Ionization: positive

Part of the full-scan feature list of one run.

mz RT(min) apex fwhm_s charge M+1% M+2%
102.032 9.35 5.1e0 5 - - -
112.265 9.35 3.0e0 3 - - -
140.993 9.36 2.3e1 4 - - -
100.505 9.37 2.6e1 7 - - -
112.017 9.38 7.7e1 18 - - -
110.519 9.38 8.1e0 11 - - -
139.030 9.38 8.1e0 5 - - -
185.987 9.39 4.1e0 5 - - -
186.965 9.39 7.8e1 30 - - -
114.070 9.39 7.7e0 5 - - -
285.057 9.39 3.0e0 3 - - -
100.510 9.40 2.5e1 7 - - -
208.928 9.40 4.1e0 4 - - -
159.969 9.41 2.1e1 5 - - -
117.950 9.42 1.1e1 4 - - -
138.988 9.42 9.1e0 6 - - -
102.092 9.42 6.8e0 8 - - -
116.989 9.42 2.0e0 4 - - -
115.964 9.43 2.9e1 3 - - -
111.982 9.44 2.8e1 3 - - -
143.983 9.45 1.4e1 5 - - -
143.042 9.45 3.0e0 5 - - -
543.180 9.45 2.0e0 3 - - -
112.017 9.45 7.3e1 7 - - -
113.018 9.45 1.7e1 4 - - -
158.007 9.45 7.2e0 4 - - -
136.458 9.45 3.0e0 3 - - -
102.110 9.45 3.0e0 4 - - -
143.966 9.46 2.4e1 8 - - -
147.971 9.46 1.0e1 4 - - -
239.904 9.46 5.1e0 4 - - -
159.975 9.48 1.9e1 5 - - -
114.972 9.48 1.5e1 5 - - -
166.974 9.48 4.1e0 5 - - -
112.520 9.49 1.6e1 6 - - -
102.039 9.49 8.1e0 5 - - -
129.037 9.49 5.1e0 6 - - -
140.997 9.50 2.1e1 5 - - -
117.980 9.50 7.1e0 5 - - -
287.912 9.50 3.0e0 5 - - -
112.757 9.50 3.0e0 3 - - -
110.020 9.51 4.2e1 18 - - -
130.969 9.52 7.2e1 13 - - -
265.862 9.52 3.0e0 6 - - -
383.175 9.52 2.0e0 6 - - -
113.014 9.53 1.4e1 3 - - -
137.990 9.55 1.0e1 10 - - -
183.968 9.56 3.0e0 5 - - -
110.521 9.56 6.1e0 5 - - -
151.950 9.56 5.1e0 4 - - -
284.902 9.56 3.0e0 7 - - -
113.019 9.57 1.7e1 4 - - -
101.061 9.57 4.4e0 4 - - -
108.966 9.57 2.0e0 4 - - -
130.971 9.58 7.9e1 24 - - -
128.955 9.59 8.3e1 21 - - -
140.994 9.59 1.7e1 4 - - -
110.521 9.59 6.1e0 5 - - -
119.950 9.59 4.1e0 2 - - -
208.942 9.61 7.8e0 4 - - -
453.777 9.61 3.0e0 5 - - -
149.961 9.61 9.1e0 5 - - -
111.517 9.62 2.4e1 8 - - -
115.968 9.63 3.3e1 24 - - -
112.950 9.63 1.0e1 4 - - -
142.960 9.63 7.0e0 5 - - -
140.470 9.63 2.0e0 5 - - -
432.252 9.64 2.0e0 3 - - -
171.997 9.65 1.9e1 3 - - -
141.001 9.66 1.6e1 3 - - -
101.069 9.66 9.8e0 6 - - -
102.035 9.66 5.1e0 7 - - -
148.940 9.66 4.1e0 4 - - -
184.982 9.67 2.2e1 4 - - -
127.971 9.67 5.1e0 5 - - -
482.798 9.68 3.0e0 4 - - -
256.920 9.70 1.0e1 4 - - -
112.014 9.71 8.2e1 9 1 15 -
153.998 9.72 7.1e0 6 - - -
112.018 9.73 8.4e1 14 - - -
169.980 9.73 2.4e1 6 - - -
243.876 9.75 1.5e1 4 - - -
114.974 9.75 1.4e1 9 - - -
117.960 9.76 1.2e1 4 - - -
679.631 9.76 2.0e0 5 - - -
128.956 9.77 7.5e1 11 - - -
111.981 9.77 2.4e1 4 - - -
468.304 9.77 3.0e0 3 - - -
171.154 9.78 5.1e0 3 - - -
110.022 9.80 4.4e1 12 - - -
101.005 9.80 7.0e0 5 - - -
168.004 9.80 4.1e0 5 - - -
131.956 9.81 7.1e0 5 - - -
284.901 9.81 4.1e0 3 - - -
182.990 9.82 2.6e1 4 - - -
497.841 9.82 2.0e0 6 - - -
183.083 9.83 1.9e1 4 - - -
169.975 9.83 1.5e1 4 - - -
358.840 9.83 4.1e0 4 - - -
140.957 9.83 6.1e0 6 - - -
105.961 9.83 2.0e0 4 - - -
174.949 9.85 5.7e0 5 - - -
944.037 9.85 3.0e0 4 - - -
485.320 9.87 6.1e0 4 - - -
102.034 9.87 4.6e0 5 - - -
125.993 9.87 4.1e0 4 - - -
113.968 9.88 8.7e1 11 - - -
126.960 9.88 9.1e0 5 - - -
111.985 9.89 2.9e1 5 - - -
144.986 9.89 8.1e0 3 - - -
263.880 9.89 4.1e0 3 - - -
241.889 9.90 3.3e1 4 - - -
110.914 9.90 4.1e0 3 - - -
458.727 9.90 3.0e0 3 - - -
157.021 9.91 4.6e0 4 - - -
124.955 9.92 8.1e0 4 - - -
138.984 9.92 7.1e0 8 - - -
102.093 9.92 6.1e0 5 - - -
539.232 9.92 2.0e0 3 - - -
199.994 9.93 9.7e0 3 - - -
100.016 9.93 9.6e0 3 - - -
109.518 9.93 6.1e0 5 - - -
186.965 9.94 6.9e1 6 - - -
182.994 9.94 2.5e1 5 - - -
149.023 9.94 8.1e0 4 - - -
491.775 9.94 2.0e0 3 - - -
110.018 9.95 4.5e1 6 - - -
117.956 9.95 1.3e1 3 - - -
493.790 9.95 3.0e0 4 - - -
111.523 9.96 3.3e1 33 - - -
101.515 9.96 5.1e0 8 - - -
141.967 9.97 8.8e1 6 - - -
124.962 9.98 6.1e0 2 - - -
100.509 9.99 3.5e1 30 - - -
171.998 9.99 2.2e1 9 - - -
172.968 9.99 1.2e1 3 - - -
275.877 9.99 8.1e0 3 - - -
169.985 9.99 2.4e1 3 - - -
281.144 9.99 3.0e0 5 - - -
130.969 10.00 6.4e1 5 - - -
113.966 10.01 8.6e1 21 - - -
114.974 10.01 1.6e1 7 - - -
101.067 10.01 9.1e0 4 - - -
102.028 10.02 5.9e0 4 - - -
156.995 10.04 1.7e1 3 - - -
131.987 10.05 4.1e0 5 - - -
185.992 10.06 8.1e0 3 - - -
167.991 10.06 5.1e0 4 - - -
149.955 10.08 1.4e1 8 - - -
100.968 10.08 3.0e0 3 - - -
141.967 10.09 8.9e1 8 - - -
128.955 10.09 7.1e1 12 - - -
113.016 10.09 1.7e1 9 - - -
186.961 10.10 6.5e1 9 - - -
100.509 10.10 3.2e1 9 - - -
337.237 10.10 2.4e1 3 - - -
358.801 10.10 5.1e0 4 - - -
130.973 10.10 6.1e1 7 - - -
141.000 10.10 2.2e1 4 - - -
101.068 10.11 1.1e1 5 - - -
114.971 10.12 1.7e1 4 - - -
165.992 10.12 1.5e1 4 - - -
140.962 10.12 1.3e1 3 - - -
129.956 10.12 8.1e0 6 - - -
245.880 10.12 6.1e0 4 - - -
145.933 10.13 1.1e1 7 - - -
119.080 10.14 6.1e0 3 - - -
415.221 10.15 4.5e1 6 - - -
111.985 10.15 3.2e1 10 - - -
117.937 10.15 7.8e0 7 - - -
186.968 10.16 6.4e1 7 - - -
128.957 10.16 7.2e1 4 - - -
111.522 10.16 2.0e1 3 - - -
184.987 10.18 3.1e1 6 - - -
115.967 10.20 3.8e1 4 - - -
199.994 10.21 8.0e0 6 - - -
114.966 10.21 1.3e1 5 - - -
243.880 10.21 8.7e0 4 - - -
130.970 10.23 6.3e1 10 - - -
337.238 10.23 6.2e1 3 - - -
154.991 10.24 2.9e1 4 - - -
112.514 10.24 1.4e1 4 - - -
335.294 10.24 1.2e1 5 - - -
694.407 10.25 9.1e1 7 - - -
100.509 10.25 3.9e1 14 - - -
135.123 10.25 2.2e1 4 - - -
515.305 10.25 1.4e1 3 - - -
109.522 10.25 5.1e0 3 - - -
700.360 10.26 4.8e1 4 - - -
111.522 10.26 3.3e1 7 - - -
139.027 10.26 8.4e0 5 - - -
113.020 10.27 2.2e1 4 - - -
156.969 10.27 1.0e1 6 - - -
101.062 10.27 6.5e0 5 - - -
187.977 10.27 5.1e0 4 - - -
346.299 10.27 3.8e1 4 - - -
347.291 10.27 8.1e0 6 - - -
127.973 10.27 6.1e0 7 - - -
143.965 10.28 3.7e1 13 - - -
701.386 10.28 1.5e1 4 - - -
